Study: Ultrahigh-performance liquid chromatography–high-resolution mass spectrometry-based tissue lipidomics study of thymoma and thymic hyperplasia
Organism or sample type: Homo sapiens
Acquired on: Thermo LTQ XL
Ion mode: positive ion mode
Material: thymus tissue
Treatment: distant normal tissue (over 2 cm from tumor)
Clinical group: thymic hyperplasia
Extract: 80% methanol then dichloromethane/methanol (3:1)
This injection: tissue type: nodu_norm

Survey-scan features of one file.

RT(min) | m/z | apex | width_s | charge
5.27 | 845.670 | 1.8e4 | 22 | 1
5.28 | 182.165 | 8.2e3 | 75 | -
5.32 | 820.603 | 1.1e4 | 16 | 1
5.34 | 726.529 | 8.0e4 | 7 | 1
5.36 | 850.247 | 2.4e4 | 8 | 1
5.36 | 878.278 | 1.4e4 | 8 | 1
5.36 | 804.550 | 6.0e3 | 12 | -
5.38 | 698.497 | 3.2e4 | 9 | 1
5.40 | 369.350 | 3.5e4 | 4 | -
5.40 | 900.556 | 1.3e4 | 10 | 1
5.41 | 1170.744 | 2.2e4 | 5 | 1
5.41 | 860.562 | 2.1e4 | 8 | 1
5.41 | 774.561 | 1.8e4 | 10 | 1
5.41 | 534.280 | 7.4e3 | 10 | 1
5.41 | 844.589 | 6.2e3 | 9 | -
5.43 | 802.558 | 1.3e4 | 10 | 1
5.43 | 540.496 | 1.3e4 | 11 | 1
5.43 | 795.562 | 1.2e4 | 13 | -
5.43 | 808.509 | 7.5e3 | 14 | 1
5.43 | 814.556 | 6.4e3 | 22 | -
5.45 | 672.538 | 1.1e4 | 8 | 1
5.45 | 828.571 | 1.0e4 | 8 | 1
5.45 | 870.618 | 8.3e3 | 16 | 1
5.47 | 826.593 | 4.7e4 | 9 | 1
5.47 | 802.593 | 3.4e4 | 8 | 1
5.47 | 856.582 | 2.6e4 | 12 | 1
5.47 | 816.571 | 7.1e3 | 37 | -
5.47 | 150.112 | 6.2e3 | 34 | -
5.47 | 272.937 | 6.0e3 | 15 | -
5.48 | 788.521 | 5.2e4 | 11 | 1
5.48 | 552.328 | 4.1e4 | 11 | 1
5.48 | 125.107 | 2.6e4 | 280 | -
5.48 | 782.531 | 1.1e4 | 13 | 1
5.48 | 727.572 | 7.9e3 | 10 | 1
5.48 | 103.122 | 7.2e3 | 7 | -
5.48 | 796.564 | 6.1e3 | 13 | -
5.48 | 812.577 | 5.9e3 | 6 | -
5.50 | 800.542 | 7.2e4 | 10 | 1
5.50 | 677.557 | 3.8e4 | 13 | -
5.50 | 704.520 | 2.2e4 | 16 | 1
5.50 | 338.341 | 1.6e4 | 9 | -
5.50 | 196.882 | 1.1e4 | 13 | -
5.50 | 385.349 | 7.9e3 | 11 | -
5.50 | 792.549 | 7.5e3 | 10 | 1
5.50 | 510.486 | 6.5e3 | 11 | 1
5.50 | 518.913 | 6.1e3 | 13 | -
5.50 | 886.578 | 5.9e3 | 15 | -
5.52 | 132.101 | 7.9e4 | 53 | -
5.52 | 146.165 | 4.3e4 | 12 | -
5.52 | 487.038 | 1.6e4 | 12 | 1
5.52 | 223.148 | 1.4e4 | 8 | -
5.52 | 819.590 | 1.1e4 | 20 | -
5.52 | 807.530 | 7.7e3 | 11 | -
5.52 | 194.060 | 6.8e3 | 17 | -
5.52 | 398.986 | 6.4e3 | 11 | -
5.53 | 369.350 | 5.3e4 | 6 | 1
5.53 | 384.934 | 2.5e4 | 12 | -
5.53 | 251.143 | 1.6e4 | 12 | -
5.53 | 570.507 | 1.3e4 | 12 | -
5.53 | 134.986 | 9.8e3 | 14 | -
5.53 | 221.060 | 8.8e3 | 33 | -
5.53 | 356.939 | 8.4e3 | 12 | -
5.53 | 307.054 | 7.0e3 | 10 | -
5.53 | 198.769 | 6.7e3 | 9 | -
5.55 | 790.557 | 3.9e4 | 25 | 1
5.55 | 267.982 | 3.3e4 | 11 | -
5.55 | 265.007 | 2.4e4 | 11 | -
5.55 | 122.080 | 2.3e4 | 9 | -
5.55 | 678.561 | 1.5e4 | 12 | -
5.55 | 105.042 | 1.2e4 | 7 | -
5.55 | 378.999 | 1.2e4 | 13 | -
5.55 | 305.078 | 1.1e4 | 8 | -
5.55 | 136.061 | 6.7e3 | 22 | -
5.55 | 428.387 | 6.5e3 | 11 | -
5.56 | 384.346 | 5.0e4 | 19 | -
5.56 | 283.018 | 1.8e4 | 11 | -
5.56 | 756.529 | 8.6e3 | 27 | -
5.56 | 756.578 | 8.3e3 | 4 | -
5.58 | 828.608 | 1.5e4 | 20 | 1
5.58 | 201.645 | 7.4e3 | 11 | -
5.58 | 922.535 | 6.3e3 | 11 | 1
5.60 | 584.559 | 3.6e4 | 9 | 1
5.60 | 778.557 | 6.9e3 | 17 | 1
5.60 | 827.659 | 6.6e3 | 13 | 1
5.61 | 196.884 | 1.1e4 | 21 | -
5.61 | 698.554 | 9.0e3 | 8 | 1
5.61 | 510.280 | 8.6e3 | 13 | -
5.61 | 198.767 | 8.6e3 | 13 | -
5.61 | 806.509 | 7.7e3 | 7 | -
5.61 | 828.547 | 7.2e3 | 7 | -
5.63 | 324.216 | 2.9e4 | 15 | 1
5.63 | 780.586 | 5.9e3 | 8 | -
5.65 | 738.504 | 1.0e4 | 14 | 1
5.65 | 198.763 | 6.1e3 | 9 | -
5.66 | 783.559 | 1.0e4 | 7 | -
5.68 | 115.122 | 6.4e4 | 96 | -
5.68 | 116.143 | 3.6e4 | 208 | -
5.70 | 111.091 | 5.7e4 | 108 | -
5.71 | 145.169 | 7.6e4 | 54 | -
5.71 | 784.582 | 2.0e4 | 5 | 1
5.71 | 868.603 | 8.4e3 | 11 | 1
5.71 | 784.546 | 8.1e3 | 23 | 1
5.73 | 703.572 | 1.7e4 | 15 | 1
5.75 | 466.532 | 1.3e4 | 8 | 1
5.75 | 692.520 | 1.1e4 | 10 | 1
5.75 | 859.530 | 8.1e3 | 7 | 1
5.75 | 929.493 | 5.9e3 | 6 | 1
5.78 | 856.581 | 9.5e3 | 11 | 1
5.78 | 930.603 | 9.0e3 | 11 | -
5.80 | 369.350 | 5.3e4 | 7 | 1
5.81 | 100.288 | 2.2e4 | 8 | -
5.81 | 782.635 | 7.2e3 | 10 | 1
5.81 | 100.399 | 7.1e3 | 6 | -
5.81 | 782.495 | 6.9e3 | 5 | 1
5.83 | 429.404 | 6.9e4 | 55 | -
5.83 | 556.564 | 3.0e4 | 9 | 1
5.83 | 196.885 | 8.8e3 | 10 | -
5.85 | 804.548 | 8.2e3 | 9 | 1
5.87 | 880.632 | 1.4e4 | 6 | 1
5.90 | 826.592 | 1.3e4 | 11 | 1
5.90 | 824.576 | 1.1e4 | 8 | 1
5.90 | 882.596 | 6.4e3 | 8 | 1
5.92 | 715.572 | 1.4e4 | 11 | 1
5.92 | 784.508 | 1.1e4 | 15 | 1
5.92 | 540.519 | 8.9e3 | 9 | 1
5.93 | 768.552 | 6.9e4 | 10 | 1
5.95 | 790.534 | 6.0e3 | 13 | 1
5.97 | 800.541 | 7.0e4 | 8 | 1
5.97 | 810.525 | 8.3e3 | 18 | 1
5.99 | 852.556 | 3.3e4 | 10 | 1
5.99 | 718.535 | 1.2e4 | 21 | -
5.99 | 1040.669 | 9.7e3 | 9 | 1
5.99 | 196.881 | 7.6e3 | 15 | -
6.02 | 734.575 | 1.3e4 | 10 | 1
6.02 | 660.637 | 1.3e4 | 57 | -
6.02 | 928.587 | 6.6e3 | 14 | 1
6.04 | 738.504 | 1.1e4 | 10 | 1
6.06 | 113.107 | 7.6e4 | 25 | -
6.06 | 652.446 | 7.6e3 | 9 | 1
6.07 | 196.883 | 8.4e3 | 6 | -
6.09 | 145.169 | 6.2e4 | 28 | -
6.09 | 878.573 | 3.3e4 | 9 | 1
6.09 | 564.194 | 2.6e4 | 11 | 1
6.09 | 794.565 | 1.4e4 | 12 | 1
6.09 | 537.179 | 6.2e3 | 11 | 1
6.11 | 118.086 | 7.9e4 | 18 | -
6.11 | 540.157 | 2.7e4 | 9 | 1
6.14 | 536.146 | 7.2e3 | 10 | -
6.18 | 631.493 | 1.7e4 | 8 | 1
6.21 | 760.510 | 4.8e4 | 10 | 1
6.23 | 266.284 | 7.5e4 | 9 | 1
6.23 | 730.536 | 3.0e4 | 14 | 1
6.23 | 309.314 | 2.5e4 | 9 | 1
6.23 | 545.458 | 6.4e3 | 50 | -
6.25 | 572.486 | 2.2e4 | 14 | 1
6.25 | 223.148 | 6.5e3 | 42 | -
6.28 | 544.455 | 2.1e4 | 64 | -
6.28 | 686.553 | 6.6e3 | 21 | 1
6.30 | 878.616 | 1.7e4 | 9 | 1
6.30 | 828.547 | 6.7e3 | 11 | 1
6.32 | 714.504 | 9.3e3 | 17 | 1
6.32 | 763.637 | 7.3e3 | 9 | -
6.34 | 718.581 | 7.5e4 | 9 | 1
6.34 | 760.198 | 9.1e3 | 11 | 1
6.34 | 196.883 | 7.9e3 | 20 | -
6.34 | 809.566 | 7.3e3 | 8 | -
6.35 | 764.538 | 7.3e3 | 11 | 1
6.35 | 809.605 | 6.3e3 | 5 | -
6.37 | 770.567 | 4.7e4 | 12 | 1
6.37 | 1024.674 | 3.3e4 | 11 | 1
6.37 | 1041.701 | 6.5e3 | 12 | 1
6.37 | 790.554 | 6.4e3 | 11 | 1
6.39 | 582.507 | 1.1e4 | 10 | 1
6.41 | 113.107 | 7.5e4 | 21 | -
6.42 | 174.160 | 7.5e4 | 5 | -
6.42 | 878.572 | 2.6e4 | 10 | 1
6.42 | 522.595 | 8.6e3 | 36 | -
6.44 | 118.086 | 8.0e4 | 44 | -
6.44 | 792.588 | 5.6e4 | 10 | 1
6.44 | 103.111 | 2.1e4 | 163 | -
6.44 | 661.641 | 6.1e3 | 55 | -
6.50 | 555.543 | 1.6e4 | 6 | 1
6.50 | 602.563 | 1.4e4 | 14 | -
6.51 | 196.879 | 8.9e3 | 7 | -
6.51 | 750.560 | 7.8e3 | 11 | 1
6.51 | 841.522 | 7.6e3 | 14 | -
6.53 | 904.587 | 1.2e4 | 10 | 1
6.55 | 603.567 | 7.4e3 | 12 | -
6.56 | 773.535 | 8.1e4 | 13 | 1
6.56 | 890.570 | 9.2e3 | 10 | -
6.56 | 703.325 | 8.3e3 | 13 | -
6.56 | 705.366 | 7.0e3 | 12 | -
6.56 | 704.694 | 6.7e3 | 5 | -
6.58 | 1066.831 | 2.6e4 | 9 | 2
6.58 | 196.880 | 1.5e4 | 9 | -
6.58 | 703.803 | 1.3e4 | 11 | 2
6.58 | 703.334 | 1.0e4 | 12 | 2
6.58 | 704.683 | 9.1e3 | 15 | -
6.58 | 703.282 | 8.6e3 | 9 | 2
6.58 | 703.924 | 7.5e3 | 9 | 3
